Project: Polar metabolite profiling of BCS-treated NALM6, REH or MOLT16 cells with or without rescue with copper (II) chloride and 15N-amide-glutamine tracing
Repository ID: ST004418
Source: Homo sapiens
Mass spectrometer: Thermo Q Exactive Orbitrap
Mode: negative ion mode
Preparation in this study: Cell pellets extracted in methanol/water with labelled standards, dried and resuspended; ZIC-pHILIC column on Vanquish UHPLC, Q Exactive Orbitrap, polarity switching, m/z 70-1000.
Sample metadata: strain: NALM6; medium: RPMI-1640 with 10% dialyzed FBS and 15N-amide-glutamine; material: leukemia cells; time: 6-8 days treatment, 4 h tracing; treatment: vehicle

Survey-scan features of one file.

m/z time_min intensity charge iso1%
341.019 8.33 2.3e6 1 13
316.991 8.33 2.3e6 1 9
245.044 8.33 2.2e6 1 8
339.074 8.33 1.5e6 1 12
369.014 8.33 1.4e6 1 17
313.024 8.33 1.1e6 1 6
211.002 8.33 5.1e5 - -
487.040 8.33 5.0e5 1 37
249.043 8.33 4.3e5 - -
185.970 8.33 3.8e5 - -
338.078 8.33 3.8e5 - -
418.996 8.33 3.6e5 - -
293.069 8.33 3.5e5 - -
155.001 8.33 3.3e5 - -
459.045 8.33 2.8e5 - -
515.035 8.33 2.7e5 - -
189.022 8.33 2.7e5 - -
157.013 8.33 2.7e5 - -
371.029 8.33 2.7e5 - -
229.959 8.33 2.5e5 - -
247.027 8.33 2.1e5 - -
343.034 8.33 2.0e5 - -
295.013 8.33 1.9e5 - -
305.025 8.33 1.8e5 - -
325.059 8.33 1.7e5 - -
391.002 8.33 1.6e5 - -
449.076 8.33 1.5e5 - -
351.003 8.33 1.4e5 - -
334.881 8.33 1.3e5 - -
394.009 8.33 1.3e5 - -
351.055 8.35 3.6e5 - -
293.050 8.35 2.5e5 1 9
373.062 8.35 2.0e5 - -
75.009 8.35 2.5e6 - -
299.062 8.35 1.8e6 - -
117.021 8.35 1.5e6 - -
87.009 8.35 1.4e6 - -
329.073 8.35 1.1e6 1 11
271.068 8.35 7.3e5 - -
106.997 8.35 3.7e5 - -
341.975 8.35 2.5e5 - -
353.037 8.35 1.9e5 - -
184.962 8.35 1.8e5 - -
238.979 8.35 1.5e5 - -
297.047 8.35 1.5e5 - -
259.985 8.37 7.8e5 - -
364.992 8.37 5.1e5 - -
259.978 8.37 4.6e5 - -
274.001 8.37 2.2e5 - -
71.014 8.38 8.3e5 - -
112.990 8.38 3.8e5 - -
129.058 8.38 1.5e5 - -
321.045 8.40 7.2e5 - -
99.009 8.40 1.2e6 - -
135.039 8.40 6.0e5 - -
163.081 8.40 5.0e5 - -
135.040 8.40 4.4e5 - -
664.119 8.40 2.7e5 1 45
113.026 8.40 2.1e5 - -
106.042 8.40 2.0e5 - -
273.062 8.40 1.4e5 - -
160.993 8.43 5.9e5 - -
192.990 8.43 2.9e5 - -
189.042 8.43 2.2e5 - -
263.041 8.45 2.9e5 - -
310.050 8.45 1.1e6 1 18
277.057 8.45 5.6e5 - -
311.062 8.45 5.1e5 - -
174.042 8.45 4.7e5 - -
112.989 8.45 3.8e5 - -
228.001 8.45 3.7e5 - -
134.991 8.45 3.7e5 - -
88.041 8.45 3.0e5 - -
213.983 8.45 2.9e5 - -
220.984 8.45 2.2e5 - -
350.054 8.45 2.2e5 - -
343.052 8.45 1.9e5 - -
232.047 8.45 1.5e5 - -
159.031 8.45 1.4e5 - -
259.058 8.45 1.4e5 - -
229.987 8.47 4.4e5 - -
364.992 8.47 4.2e5 - -
350.976 8.47 3.0e5 - -
275.980 8.47 2.1e5 - -
260.993 8.47 1.9e5 - -
273.977 8.47 1.8e5 - -
303.975 8.47 1.8e5 - -
86.025 8.48 2.3e5 - -
99.009 8.50 2.4e6 - -
218.031 8.50 7.4e5 - -
305.016 8.50 4.9e5 - -
293.041 8.50 4.9e5 - -
158.995 8.50 4.6e5 - -
262.057 8.50 3.5e5 - -
286.058 8.50 3.3e5 1 6
319.031 8.50 2.9e5 - -
202.037 8.50 2.7e5 - -
331.029 8.50 2.6e5 - -
131.037 8.50 2.2e5 - -
239.004 8.50 2.0e5 - -
334.058 8.50 1.8e5 - -
226.939 8.50 1.7e5 - -
302.052 8.50 1.5e5 - -
321.027 8.50 1.4e5 - -
229.036 8.50 1.4e5 - -
325.041 8.50 1.4e5 - -
338.078 8.50 1.3e5 - -
318.052 8.50 1.3e5 - -
318.036 8.52 2.2e5 - -
288.042 8.53 6.0e5 - -
276.988 8.53 2.4e5 - -
348.058 8.53 2.0e5 - -
405.068 8.53 1.4e5 - -
320.063 8.53 1.4e5 - -
144.968 8.55 1.8e6 - -
313.018 8.55 5.5e5 1 17
235.047 8.55 5.5e5 1 3
319.048 8.55 4.4e5 - -
312.011 8.55 2.7e5 - -
144.008 8.57 2.1e6 - -
359.024 8.57 1.9e5 - -
336.058 8.57 1.7e5 - -
358.016 8.57 1.4e5 - -
362.042 8.60 2.2e6 - -
390.037 8.60 2.2e6 - -
365.993 8.60 1.7e6 - -
379.033 8.60 1.6e6 1 7
344.031 8.60 1.5e6 - -
182.011 8.60 1.3e6 - -
116.009 8.60 1.3e6 - -
298.026 8.60 9.6e5 - -
409.044 8.60 7.9e5 1 19
222.992 8.60 7.6e5 - -
202.974 8.60 7.1e5 - -
247.047 8.60 6.7e5 - -
316.036 8.60 6.1e5 - -
154.016 8.60 5.7e5 - -
83.014 8.60 5.7e5 - -
323.043 8.60 5.5e5 - -
229.977 8.60 5.3e5 - -
316.068 8.60 5.3e5 - -
378.037 8.60 4.7e5 - -
249.026 8.60 4.6e5 1 4
301.038 8.60 4.3e5 - -
375.999 8.60 4.2e5 1 28
86.001 8.60 4.0e5 - -
361.023 8.60 3.5e5 - -
366.058 8.60 3.3e5 - -
160.026 8.60 3.1e5 - -
435.059 8.60 2.7e5 - -
322.047 8.60 2.7e5 - -
423.006 8.60 2.5e5 - -
214.013 8.60 2.4e5 - -
275.014 8.60 2.4e5 - -
445.044 8.60 2.2e5 - -
297.007 8.60 2.0e5 - -
405.048 8.60 2.0e5 - -
352.053 8.60 1.9e5 - -
377.017 8.60 1.8e5 - -
360.039 8.60 1.8e5 - -
347.043 8.60 1.8e5 - -
315.017 8.60 1.8e5 - -
509.016 8.60 1.7e5 - -
304.068 8.60 1.7e5 - -
407.064 8.60 1.6e5 - -
88.012 8.60 1.6e5 - -
461.040 8.60 1.5e5 - -
398.058 8.60 1.4e5 1 10
279.073 8.60 1.4e5 - -
441.015 8.60 1.4e5 - -
360.027 8.60 1.3e5 - -
195.812 8.62 2.6e6 - -
199.806 8.62 1.7e6 - -
175.026 8.62 1.5e6 - -
214.997 8.62 1.4e6 - -
364.991 8.62 1.3e6 - -
351.038 8.62 1.2e6 1 14
229.987 8.62 8.7e5 - -
276.988 8.62 5.7e5 - -
216.994 8.62 5.5e5 - -
586.993 8.62 5.3e5 - -
380.064 8.62 4.9e5 1 23
350.976 8.62 4.7e5 - -
134.047 8.62 4.2e5 - -
269.880 8.62 3.8e5 - -
333.028 8.62 3.6e5 - -
426.937 8.62 3.4e5 - -
260.993 8.62 3.1e5 - -
350.042 8.62 3.0e5 - -
380.986 8.62 3.0e5 - -
406.044 8.62 2.5e5 1 8
416.947 8.62 2.5e5 - -
297.023 8.62 2.1e5 - -
382.052 8.62 1.7e5 - -
244.023 8.62 1.6e5 - -
244.047 8.62 1.5e5 - -
422.004 8.62 1.4e5 - -
540.987 8.62 1.4e5 - -
289.021 8.62 1.3e5 - -
383.047 8.64 2.0e6 1 15
